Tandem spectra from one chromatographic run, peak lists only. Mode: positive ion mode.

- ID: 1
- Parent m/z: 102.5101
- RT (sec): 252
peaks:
79.0200  30
81.9966  8
84.0152  5
88.0238  100
97.0297  33
101.0047  4
//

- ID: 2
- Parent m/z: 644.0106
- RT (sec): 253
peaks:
195.0911  9
213.0204  9
229.1314  16
248.8322  11
299.8305  15
300.9329  14
362.8439  12
401.7059  10
416.0288  15
438.3095  10
451.5113  10
455.4679  11
482.9776  11
501.4385  10
515.4397  10
516.3503  10
553.1477  10
559.3614  19
560.5273  14
567.9612  9
605.0708  14
644.0121  100
//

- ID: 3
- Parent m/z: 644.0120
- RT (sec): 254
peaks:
160.9489  12
165.9976  12
212.9143  12
330.9687  18
412.9244  12
413.2270  12
438.8288  15
444.8975  12
463.3730  19
469.8442  18
475.4295  15
490.0929  14
526.5094  16
535.5136  14
540.4468  15
551.4548  14
562.5162  19
568.5472  15
589.5692  13
595.0638  14
623.2626  12
644.0200  100
//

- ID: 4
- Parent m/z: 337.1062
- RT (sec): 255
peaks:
131.0018  16
143.0206  15
150.0558  12
167.0272  12
176.9866  14
185.0118  15
193.0513  12
198.8771  15
199.0591  14
216.9660  14
227.0910  15
228.0662  18
228.9189  12
234.9363  13
244.9978  12
246.9043  21
250.0063  15
252.9710  12
290.8750  12
294.8482  16
296.8541  20
337.1055  100
//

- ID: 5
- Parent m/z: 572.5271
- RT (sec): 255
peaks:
98.9775  10
149.0119  13
186.0061  9
191.8916  9
210.0659  11
216.0145  9
229.0677  8
235.8697  11
238.9113  10
246.9224  13
305.0354  9
347.8333  10
350.9215  8
359.0048  8
380.0239  9
381.9255  10
415.0807  9
420.9117  10
431.1203  11
526.5037  100
530.5146  10
547.0320  12
//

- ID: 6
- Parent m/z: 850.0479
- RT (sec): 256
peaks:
131.0015  7
188.0365  7
236.9604  9
249.8205  8
316.3186  10
359.9390  7
380.8945  8
415.2578  7
451.9525  7
540.9603  8
611.1593  7
619.8165  11
625.4590  8
674.3643  8
689.7859  7
700.7751  7
710.3128  7
724.6021  8
808.0018  100
809.0004  36
825.2316  7
850.0446  33
//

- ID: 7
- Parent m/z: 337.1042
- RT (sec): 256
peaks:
106.0397  15
155.0063  10
163.0601  14
167.9633  12
182.0011  11
192.9112  8
204.1494  8
210.8636  10
211.0119  13
233.0519  12
241.0760  10
245.0783  8
251.0144  14
257.0321  9
258.8521  9
272.8942  10
276.8670  11
286.8802  11
289.0251  10
309.0987  10
335.2420  11
337.1010  100
//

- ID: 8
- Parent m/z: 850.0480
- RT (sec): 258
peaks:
175.9915  13
184.9498  7
209.0470  10
245.9328  7
250.9126  8
283.9029  8
359.9613  9
391.8688  7
411.9369  9
419.3568  7
461.9819  7
464.9634  9
471.9551  10
523.9547  10
531.3994  8
614.4752  7
656.2648  9
662.7845  7
675.9681  7
683.3677  7
807.9969  100
809.0104  32
//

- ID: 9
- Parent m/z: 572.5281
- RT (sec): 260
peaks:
84.0455  17
131.0051  45
139.0875  17
223.0480  17
229.9271  25
288.8592  17
295.9165  21
300.9835  18
306.9394  22
367.9724  18
383.0359  18
384.9064  18
395.9928  18
420.9853  19
429.0411  19
435.8803  20
441.6922  20
454.7620  18
526.5010  100
526.5518  24
526.9943  33
542.8719  18
//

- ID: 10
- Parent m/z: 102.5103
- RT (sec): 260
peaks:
79.0192  61
88.0241  100
91.9991  6
97.0302  55
100.0080  6
//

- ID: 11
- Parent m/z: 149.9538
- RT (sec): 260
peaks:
81.9598  7
93.0230  8
96.0534  8
97.0637  5
104.0086  8
105.0345  5
105.9637  100
107.9615  7
109.0216  9
123.9754  8
124.0316  8
128.0231  5
131.9369  8
132.0054  14
132.0942  7
139.9812  13
140.0438  6
146.0316  4
149.9554  17
//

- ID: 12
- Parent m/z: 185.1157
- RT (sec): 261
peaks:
100.9436  14
113.9613  16
114.9478  15
118.9424  18
125.0593  23
136.9271  15
142.9607  11
143.9030  10
143.9216  27
144.9959  16
145.1031  12
147.0633  10
151.9620  10
158.9602  13
159.9684  20
160.9718  23
163.1164  52
167.1088  14
174.9734  10
181.1256  12
181.9506  23
185.1152  100
//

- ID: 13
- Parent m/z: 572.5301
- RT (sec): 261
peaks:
164.9843  24
174.9515  21
184.0791  12
205.0318  15
209.8711  14
211.8562  13
215.9240  11
221.0175  12
246.9600  11
250.9539  15
283.0689  12
400.7906  11
409.8861  12
422.9871  14
435.9898  12
442.9616  12
443.4405  21
482.1654  12
510.3731  12
526.5078  100
527.0090  21
527.5026  12
//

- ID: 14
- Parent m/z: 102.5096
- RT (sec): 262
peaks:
79.0198  40
88.0249  100
97.0290  52
100.0078  5
//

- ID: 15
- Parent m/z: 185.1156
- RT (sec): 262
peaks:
84.9625  21
98.9736  12
98.9881  15
102.8934  13
103.9533  12
109.0630  12
117.9345  12
127.0942  27
128.9507  27
140.9959  20
141.9573  20
142.9644  17
143.9194  16
146.9765  12
156.9685  23
159.9699  16
162.0032  14
163.1175  35
164.9839  19
167.1058  20
181.9471  13
185.1128  100
//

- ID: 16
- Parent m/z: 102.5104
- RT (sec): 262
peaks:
79.0196  37
88.0244  100
91.0017  6
97.0286  39
98.0305  5
100.0340  4
//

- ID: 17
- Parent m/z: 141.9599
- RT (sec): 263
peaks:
82.9444  13
85.0302  22
85.0640  24
88.9313  9
97.9688  100
98.9726  11
100.0428  11
100.9323  11
107.9517  17
108.9556  11
109.0209  11
112.0262  12
113.9651  93
121.0340  13
124.0655  14
125.0990  11
130.0485  26
131.9778  40
136.9496  11
137.0549  14
140.0586  12
141.9579  32
//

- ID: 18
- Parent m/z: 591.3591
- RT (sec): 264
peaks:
87.0443  14
89.0609  100
91.0662  20
133.0873  70
175.1020  25
205.1277  14
235.0020  15
252.0637  18
333.0160  14
374.8261  14
394.9311  19
437.3849  22
440.8672  15
440.9980  16
447.4100  14
460.9690  21
465.0037  14
472.2785  19
481.0058  16
503.3049  24
549.0695  28
591.3516  66
//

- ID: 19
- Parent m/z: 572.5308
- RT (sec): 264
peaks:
108.9653  16
149.0122  28
164.9849  31
219.0156  13
235.9485  12
239.0455  12
321.1780  12
327.8311  15
337.9731  12
358.9286  18
360.8239  14
397.8919  15
402.4220  12
424.8237  13
430.8554  14
461.0046  12
501.1147  14
526.5078  100
527.0037  20
527.5114  42
527.9962  13
538.3764  13
//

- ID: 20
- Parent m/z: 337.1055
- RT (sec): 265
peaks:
84.9590  7
101.0589  7
115.0570  7
135.0107  8
151.0730  7
178.9768  7
184.9883  8
193.0040  9
220.9782  9
229.8793  8
230.0021  10
242.8427  7
255.0856  9
256.0766  9
258.8640  7
260.0923  8
266.0828  7
270.0180  8
274.9129  7
279.1119  12
333.9731  11
337.1064  100
//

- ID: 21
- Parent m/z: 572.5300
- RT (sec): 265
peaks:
158.0190  17
167.9368  15
187.9957  12
189.0018  14
214.0257  12
215.0005  14
249.9430  12
268.9600  12
289.0851  13
299.9373  16
318.9524  16
325.9070  15
355.1141  12
396.4884  14
409.9132  15
414.4586  15
467.1295  12
474.5586  14
526.4998  100
527.0100  17
535.5262  13
560.5975  15
//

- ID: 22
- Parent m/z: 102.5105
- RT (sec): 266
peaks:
79.0187  45
88.0244  100
91.0024  14
97.0296  35
//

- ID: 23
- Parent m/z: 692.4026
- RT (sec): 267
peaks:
87.0429  18
89.0607  55
133.0358  15
133.0868  42
173.0770  15
177.1136  35
236.2723  14
296.8136  15
321.1470  27
381.8961  17
391.3459  14
472.3814  13
474.9050  20
526.4961  17
529.5031  21
559.1169  13
559.8677  18
577.7795  14
653.4417  13
675.3920  100
676.3797  66
692.4123  81
//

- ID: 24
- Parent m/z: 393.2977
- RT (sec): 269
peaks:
111.9935  16
112.9956  11
149.0102  15
169.1553  12
184.9224  12
185.0936  12
206.8605  11
212.9182  12
214.8784  11
216.9960  11
225.0463  13
262.0240  11
278.8355  11
287.9882  12
291.8773  11
306.9324  17
315.9320  12
321.0038  11
331.9522  12
343.9395  11
347.1857  11
393.2930  100
//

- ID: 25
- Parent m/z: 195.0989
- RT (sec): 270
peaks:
108.9640  14
109.9597  63
113.9414  5
124.9588  7
135.0460  27
138.0696  7
141.9752  6
147.9969  7
149.0139  12
149.9283  6
152.9333  7
152.9544  7
153.9503  60
154.9426  5
154.9732  10
159.1129  5
161.0107  7
167.9825  7
169.0190  7
171.9596  40
179.1051  5
195.0984  100
//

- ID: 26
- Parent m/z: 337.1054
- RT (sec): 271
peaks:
89.0641  14
131.0024  21
151.0064  12
157.0151  14
181.0757  14
184.8852  16
193.0524  14
194.9375  17
229.0383  14
235.9892  19
238.9602  15
242.0219  20
246.9633  14
248.8826  14
250.0248  19
259.0797  13
277.1023  16
281.0219  13
307.1101  12
317.3857  14
332.9615  14
337.1052  100
//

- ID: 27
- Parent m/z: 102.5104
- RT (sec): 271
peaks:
75.0153  5
78.9958  5
79.0190  89
88.0239  100
91.0015  4
97.0294  68
100.0309  12
//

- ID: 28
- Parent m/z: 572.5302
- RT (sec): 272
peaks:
114.0287  13
131.0013  15
203.0225  14
230.8164  11
274.8882  18
317.1338  11
323.0279  14
327.0816  11
345.0229  13
353.9011  12
383.4493  16
400.4687  13
410.9243  23
436.9146  12
461.8765  11
480.1199  15
485.7257  11
498.5016  13
526.5061  100
527.0039  20
542.9822  11
543.4995  12
//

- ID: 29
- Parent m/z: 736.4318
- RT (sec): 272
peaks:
87.0453  38
111.0478  12
133.0859  34
155.0735  17
178.1189  11
186.0230  10
199.0991  12
282.9630  12
329.9587  10
377.0118  10
382.8651  11
448.1497  10
481.8452  11
514.7444  14
546.9293  11
599.9162  14
644.0167  23
662.3520  11
719.4005  35
720.4122  49
721.4210  10
736.4282  100
//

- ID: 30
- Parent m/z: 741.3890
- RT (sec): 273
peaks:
133.0894  2
146.9008  2
204.0031  2
261.1349  2
343.0452  2
407.7058  2
430.8222  2
434.8096  2
470.8828  2
472.8890  3
548.7961  2
565.3317  3
571.0531  3
580.4914  3
597.9225  2
601.7570  2
612.0782  3
649.2896  3
696.2086  2
714.8396  2
721.4313  2
741.3876  100
//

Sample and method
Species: Mus musculus
Acquired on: maXis 4G
Preparation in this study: Plasma extracted with the blood plasma SOP; analysed by untargeted LC-MS/MS on a maXis 4G QTOF.
Sample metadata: group: germ-free mouse
Title: Nobel twin study blood plasma
Keywords: blood, serum, twins, NAFLD, Cirrhosis
